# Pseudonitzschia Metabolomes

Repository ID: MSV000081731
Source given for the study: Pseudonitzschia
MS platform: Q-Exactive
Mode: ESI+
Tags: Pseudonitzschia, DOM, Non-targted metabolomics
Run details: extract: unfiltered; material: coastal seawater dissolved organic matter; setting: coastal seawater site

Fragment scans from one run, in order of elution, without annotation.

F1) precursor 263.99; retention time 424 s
m/z | abundance
:-: | :-:
222.962 | 1000
173.006 | 249
240.972 | 241
241.105 | 200
178.971 | 143
235.993 | 39
154.995 | 36
194.966 | 31
254.004 | 27
246.111 | 22
263.988 | 21

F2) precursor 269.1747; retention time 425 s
m/z | abundance
:-: | :-:
167.107 | 1000
251.165 | 961
107.086 | 551
97.065 | 429
193.123 | 378
125.096 | 312
125.060 | 269
209.154 | 233
269.176 | 230
149.096 | 208
233.154 | 160
222.962 | 145
121.101 | 130
211.133 | 127
135.081 | 120
175.112 | 117
83.086 | 117
151.112 | 115
191.144 | 113
133.101 | 109
239.165 | 108
109.065 | 103
101.060 | 94
115.076 | 94
163.112 | 86
181.123 | 74
223.132 | 73
83.049 | 71

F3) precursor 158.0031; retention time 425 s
m/z | abundance
:-: | :-:
125.003 | 1000
106.992 | 537
97.008 | 457
78.997 | 136
148.019 | 22
158.003 | 21

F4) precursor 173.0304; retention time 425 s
m/z | abundance
:-: | :-:
150.014 | 1000
122.019 | 681
132.004 | 214
99.003 | 122
173.030 | 37
97.008 | 28
145.035 | 22

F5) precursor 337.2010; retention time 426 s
m/z | abundance
:-: | :-:
235.133 | 1000
337.201 | 858
151.076 | 334
97.029 | 334
207.138 | 163
189.128 | 107
305.174 | 99
129.055 | 67
175.112 | 65
217.123 | 46
191.143 | 46
179.071 | 38
161.096 | 33
123.081 | 32
319.191 | 32
249.112 | 30
287.164 | 25
133.101 | 24

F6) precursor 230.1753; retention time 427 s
m/z | abundance
:-: | :-:
198.149 | 1000
170.154 | 831
88.112 | 179
111.044 | 67
230.175 | 56
85.065 | 46
115.075 | 32
129.055 | 26
152.144 | 23
143.070 | 20

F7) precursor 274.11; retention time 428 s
m/z | abundance
:-: | :-:
182.990 | 1000
166.995 | 953
251.089 | 785
173.006 | 319
168.975 | 138
154.995 | 37
174.985 | 32
206.006 | 28
190.011 | 26

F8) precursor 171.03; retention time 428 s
m/z | abundance
:-: | :-:
148.019 | 1000
97.008 | 770
130.008 | 575
120.024 | 464
78.997 | 114
102.013 | 35

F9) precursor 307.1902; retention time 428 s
m/z | abundance
:-: | :-:
151.076 | 1000
207.138 | 587
307.190 | 325
189.128 | 261
123.081 | 130
289.180 | 106
109.065 | 88
233.118 | 70
249.149 | 65
271.170 | 53
127.076 | 50
213.128 | 44
231.139 | 43
145.102 | 40
107.086 | 38
121.102 | 35
81.070 | 35
119.086 | 34
149.097 | 34
193.087 | 33
266.117 | 29
105.070 | 27
147.081 | 25
187.112 | 25
229.122 | 25
247.133 | 25
243.175 | 25
135.081 | 25

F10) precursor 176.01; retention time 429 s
m/z | abundance
:-: | :-:
125.003 | 1000
106.992 | 383
97.008 | 257
158.003 | 226
176.014 | 160
148.019 | 94
166.029 | 83
78.997 | 50
130.008 | 29
138.034 | 21

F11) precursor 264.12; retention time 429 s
m/z | abundance
:-: | :-:
222.962 | 1000
173.006 | 269
241.105 | 233
240.972 | 227
178.971 | 137
264.121 | 112
235.993 | 45
154.995 | 38
194.966 | 33
254.004 | 30
223.095 | 28
246.110 | 24

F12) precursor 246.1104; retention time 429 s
m/z | abundance
:-: | :-:
173.006 | 1000
241.105 | 437
170.154 | 220
154.995 | 126
157.011 | 66
174.985 | 64
223.094 | 43
158.990 | 43
222.962 | 28
196.022 | 21
198.980 | 21

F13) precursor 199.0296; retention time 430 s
m/z | abundance
:-: | :-:
125.002 | 1000
158.003 | 472
106.992 | 461
176.013 | 258
97.008 | 195
78.997 | 45
148.019 | 37
130.008 | 25

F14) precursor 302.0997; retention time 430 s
m/z | abundance
:-: | :-:
279.084 | 1000
182.990 | 694
194.990 | 608
176.980 | 45
166.995 | 40
261.074 | 38
302.102 | 38
184.970 | 32
173.006 | 26

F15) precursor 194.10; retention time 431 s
m/z | abundance
:-: | :-:
194.097 | 1000
135.044 | 179
166.029 | 73
148.019 | 40
176.013 | 25
192.006 | 20
183.001 | 17
107.049 | 16
138.034 | 13
170.974 | 9
149.060 | 7

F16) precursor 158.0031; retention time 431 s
m/z | abundance
:-: | :-:
125.002 | 1000
106.992 | 536
97.008 | 457
78.997 | 124
148.018 | 24
158.003 | 22

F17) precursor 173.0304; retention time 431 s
m/z | abundance
:-: | :-:
150.014 | 1000
122.019 | 675
132.004 | 216
99.003 | 117
173.030 | 35
97.008 | 29
145.035 | 21

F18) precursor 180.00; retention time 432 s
m/z | abundance
:-: | :-:
156.987 | 1000
174.985 | 555
174.998 | 141
97.992 | 89
116.002 | 88
180.004 | 32

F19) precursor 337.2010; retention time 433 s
m/z | abundance
:-: | :-:
235.133 | 1000
337.201 | 925
151.076 | 338
97.029 | 331
207.138 | 168
305.174 | 113
189.128 | 102
175.112 | 59
129.055 | 59
191.143 | 52
319.191 | 45
217.123 | 40
123.080 | 38
179.071 | 35
161.097 | 34
249.112 | 34
133.102 | 25
287.164 | 23
171.117 | 21
119.086 | 21

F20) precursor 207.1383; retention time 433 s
m/z | abundance
:-: | :-:
207.138 | 1000
189.128 | 849
147.117 | 663
119.086 | 406
85.029 | 377
139.112 | 367
121.101 | 342
147.081 | 332
105.070 | 296
123.117 | 249
156.094 | 208
107.086 | 192
109.065 | 186
145.101 | 186
131.086 | 172
174.104 | 161
133.065 | 153
97.065 | 137
171.117 | 131
149.096 | 124
151.076 | 124
123.081 | 123
165.128 | 121
81.070 | 113
161.133 | 112
161.096 | 100
137.096 | 100
91.054 | 98

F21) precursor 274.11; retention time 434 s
m/z | abundance
:-: | :-:
182.990 | 1000
166.995 | 899
251.089 | 796
173.006 | 299
168.975 | 136
154.995 | 39
206.007 | 36
190.011 | 27
174.985 | 26

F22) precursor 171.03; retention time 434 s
m/z | abundance
:-: | :-:
148.019 | 1000
97.008 | 747
130.008 | 576
120.024 | 456
78.997 | 105
102.013 | 32

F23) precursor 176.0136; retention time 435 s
m/z | abundance
:-: | :-:
125.003 | 1000
106.992 | 392
97.008 | 260
158.003 | 225
176.014 | 159
148.019 | 90
166.029 | 82
78.997 | 50
130.008 | 30
138.034 | 23

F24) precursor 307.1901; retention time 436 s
m/z | abundance
:-: | :-:
307.190 | 1000
289.180 | 332
111.081 | 207
151.076 | 199
187.112 | 154
261.184 | 151
109.065 | 149
247.133 | 144
229.123 | 138
145.102 | 131
271.169 | 129
109.101 | 128
189.128 | 125
95.086 | 124
173.132 | 120
261.150 | 120
233.117 | 118
205.123 | 116
107.086 | 114
289.144 | 113
173.096 | 112
159.117 | 110
201.127 | 106
243.139 | 104
133.102 | 103
147.081 | 102
131.085 | 99
161.097 | 99

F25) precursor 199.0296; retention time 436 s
m/z | abundance
:-: | :-:
125.003 | 1000
158.003 | 470
106.992 | 458
176.013 | 251
97.008 | 197
78.997 | 42
148.019 | 36
130.008 | 25

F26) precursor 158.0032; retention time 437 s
m/z | abundance
:-: | :-:
125.003 | 1000
106.992 | 542
97.008 | 458
78.997 | 124
148.019 | 23
158.003 | 23

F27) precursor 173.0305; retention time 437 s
m/z | abundance
:-: | :-:
150.014 | 1000
122.019 | 668
132.004 | 216
99.003 | 118
173.030 | 38
97.008 | 29
145.035 | 21

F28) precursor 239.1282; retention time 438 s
m/z | abundance
:-: | :-:
179.107 | 1000
161.096 | 308
133.101 | 281
107.086 | 218
135.117 | 205
239.129 | 118
93.070 | 117
121.065 | 71
105.070 | 64
198.001 | 57
151.112 | 43
91.054 | 41
216.012 | 39
119.086 | 37
137.060 | 36
137.096 | 32
95.049 | 32
109.065 | 31
197.117 | 29
123.081 | 27
214.972 | 27
109.101 | 27
123.044 | 26
155.053 | 24
207.102 | 23
179.074 | 22
163.075 | 22
221.117 | 22

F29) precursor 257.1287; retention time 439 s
m/z | abundance
:-: | :-:
257.129 | 1000
242.105 | 571
229.134 | 556
228.089 | 432
229.098 | 361
212.108 | 203
200.094 | 107
241.098 | 89
184.112 | 76
240.102 | 74
201.139 | 71
239.119 | 67
213.066 | 62
197.083 | 58
227.082 | 50
214.107 | 43
201.103 | 36
211.089 | 28
150.014 | 28
213.101 | 22
224.095 | 22
184.077 | 22
169.089 | 19
186.115 | 19
183.068 | 18
214.126 | 16
122.059 | 16
183.092 | 15

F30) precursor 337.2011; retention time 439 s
m/z | abundance
:-: | :-:
235.133 | 1000
337.201 | 861
151.076 | 315
97.029 | 305
207.138 | 172
189.128 | 98
305.174 | 95
129.055 | 58
175.112 | 57
191.143 | 47
217.123 | 45
179.071 | 42
319.190 | 41
161.096 | 36
123.081 | 33
249.112 | 27
133.102 | 22
287.165 | 21
119.086 | 20

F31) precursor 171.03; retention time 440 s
m/z | abundance
:-: | :-:
148.019 | 1000
97.008 | 761
130.008 | 583
120.024 | 468
78.997 | 114
102.013 | 34

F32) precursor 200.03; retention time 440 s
m/z | abundance
:-: | :-:
125.003 | 1000
106.992 | 383
159.007 | 285
97.008 | 222
177.017 | 196
126.006 | 185
158.003 | 183
128.951 | 171
146.962 | 145
176.014 | 116
107.995 | 67
135.946 | 61
158.962 | 61
86.097 | 51
153.956 | 45
116.107 | 41
78.997 | 38
176.981 | 36
148.019 | 35
88.969 | 34
114.972 | 32
125.961 | 31
81.070 | 20

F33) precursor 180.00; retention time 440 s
m/z | abundance
:-: | :-:
156.987 | 1000
174.985 | 650
174.998 | 128
116.002 | 81
97.992 | 63
180.003 | 30

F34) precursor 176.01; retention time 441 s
m/z | abundance
:-: | :-:
125.003 | 1000
106.992 | 392
97.008 | 259
158.003 | 228
176.014 | 161
148.019 | 94
166.029 | 84
78.997 | 49
130.008 | 33
138.034 | 22

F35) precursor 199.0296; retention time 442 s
m/z | abundance
:-: | :-:
125.003 | 1000
106.992 | 471
158.003 | 455
176.013 | 243
97.008 | 200
78.997 | 46
148.019 | 35
130.008 | 24

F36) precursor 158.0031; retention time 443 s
m/z | abundance
:-: | :-:
125.003 | 1000
106.992 | 539
97.008 | 457
78.997 | 128
148.019 | 24
158.003 | 23

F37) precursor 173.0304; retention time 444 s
m/z | abundance
:-: | :-:
150.014 | 1000
122.019 | 679
132.004 | 220
99.003 | 123
173.030 | 39
97.008 | 27
145.035 | 22

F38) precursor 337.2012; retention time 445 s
m/z | abundance
:-: | :-:
235.133 | 1000
337.201 | 870
151.076 | 326
97.029 | 326
207.138 | 167
305.174 | 108
189.128 | 107
129.055 | 69
175.112 | 59
191.143 | 53
217.123 | 42
179.071 | 38
123.081 | 36
161.097 | 35
319.189 | 33
287.164 | 29
249.112 | 27

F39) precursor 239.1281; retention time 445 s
m/z | abundance
:-: | :-:
83.086 | 1000
239.128 | 729
107.086 | 637
111.081 | 626
197.118 | 543
179.107 | 514
181.086 | 473
109.101 | 396
153.091 | 375
125.096 | 369
151.076 | 263
113.023 | 262
151.112 | 235
161.097 | 217
93.070 | 209
123.081 | 200
95.049 | 198
133.101 | 177
127.112 | 171
109.065 | 149
216.012 | 141
137.096 | 141
123.117 | 140
198.001 | 139
139.076 | 132
169.123 | 132
221.118 | 130
135.081 | 129

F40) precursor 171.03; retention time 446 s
m/z | abundance
:-: | :-:
148.019 | 1000
97.008 | 767
130.008 | 586
120.024 | 472
78.997 | 106
102.013 | 35

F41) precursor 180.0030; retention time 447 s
m/z | abundance
:-: | :-:
156.987 | 1000
174.985 | 700
174.998 | 128
116.002 | 81
97.992 | 79
180.002 | 41

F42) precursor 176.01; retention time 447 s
m/z | abundance
:-: | :-:
125.003 | 1000
106.992 | 392
97.008 | 260
158.003 | 224
176.014 | 155
148.019 | 95
166.029 | 87
78.997 | 46
130.008 | 32
138.034 | 22

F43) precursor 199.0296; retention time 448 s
m/z | abundance
:-: | :-:
125.003 | 1000
106.992 | 469
158.003 | 464
176.013 | 236
97.008 | 198
78.997 | 47
148.019 | 38
130.008 | 26

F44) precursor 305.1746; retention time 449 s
m/z | abundance
:-: | :-:
305.175 | 1000
151.076 | 499
287.164 | 198
189.128 | 154
245.154 | 142
231.103 | 139
153.091 | 127
207.138 | 124
123.081 | 118
263.989 | 118
189.091 | 102
135.081 | 92
119.086 | 88
249.112 | 86
161.096 | 86
203.107 | 81
109.065 | 79
185.097 | 77
149.060 | 77
227.144 | 76
269.154 | 75
187.112 | 74
95.086 | 72
145.102 | 71
147.081 | 70
157.102 | 70
105.070 | 68
201.128 | 67

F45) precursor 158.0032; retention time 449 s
m/z | abundance
:-: | :-:
125.002 | 1000
106.992 | 541
97.008 | 451
78.997 | 135
148.019 | 24
158.003 | 22

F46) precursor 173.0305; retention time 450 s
m/z | abundance
:-: | :-:
150.014 | 1000
122.019 | 664
132.004 | 219
99.003 | 114
173.030 | 39
97.008 | 27
145.035 | 22

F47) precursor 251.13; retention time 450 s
m/z | abundance
:-: | :-:
222.962 | 1000
178.972 | 319
240.972 | 250
194.966 | 54

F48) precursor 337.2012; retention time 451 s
m/z | abundance
:-: | :-:
337.201 | 1000
235.133 | 938
97.029 | 322
151.076 | 317
207.138 | 150
189.128 | 125
305.175 | 95
319.191 | 83
175.112 | 77
319.154 | 74
129.055 | 73
217.124 | 66
191.143 | 59
81.070 | 58
107.086 | 57
119.086 | 56
161.097 | 55
133.101 | 52
123.080 | 51
109.065 | 50
147.081 | 50
135.081 | 48
173.133 | 48
203.052 | 47
95.049 | 47
309.038 | 46
179.070 | 45
121.101 | 43

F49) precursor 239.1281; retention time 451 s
m/z | abundance
:-: | :-:
105.034 | 1000
163.076 | 849
83.086 | 179
239.127 | 151
179.107 | 139
107.086 | 130
197.118 | 115
111.081 | 106
181.086 | 94
109.101 | 86
216.012 | 79
125.096 | 77
198.001 | 77
95.049 | 74
161.097 | 69
153.091 | 68
151.112 | 59
113.023 | 47
93.070 | 45
119.086 | 44
133.101 | 43
221.118 | 42
137.096 | 41
109.065 | 38
147.081 | 37
214.973 | 34
127.112 | 33
207.101 | 31

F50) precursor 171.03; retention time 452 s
m/z | abundance
:-: | :-:
148.019 | 1000
97.008 | 771
130.008 | 594
120.024 | 475
78.997 | 109
102.013 | 37

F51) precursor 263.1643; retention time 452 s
m/z | abundance
:-: | :-:
263.164 | 1000
147.081 | 134
161.096 | 109
207.102 | 104
189.091 | 89
203.143 | 87
119.086 | 79
133.101 | 63
245.154 | 61
159.117 | 53
135.081 | 50
185.133 | 48
157.102 | 36
163.076 | 35
105.070 | 34
81.070 | 31
143.086 | 31
107.086 | 27
95.049 | 24
175.148 | 22
137.096 | 21
125.060 | 20
227.144 | 20
179.107 | 19
83.049 | 19
109.065 | 18
111.044 | 18
145.101 | 17
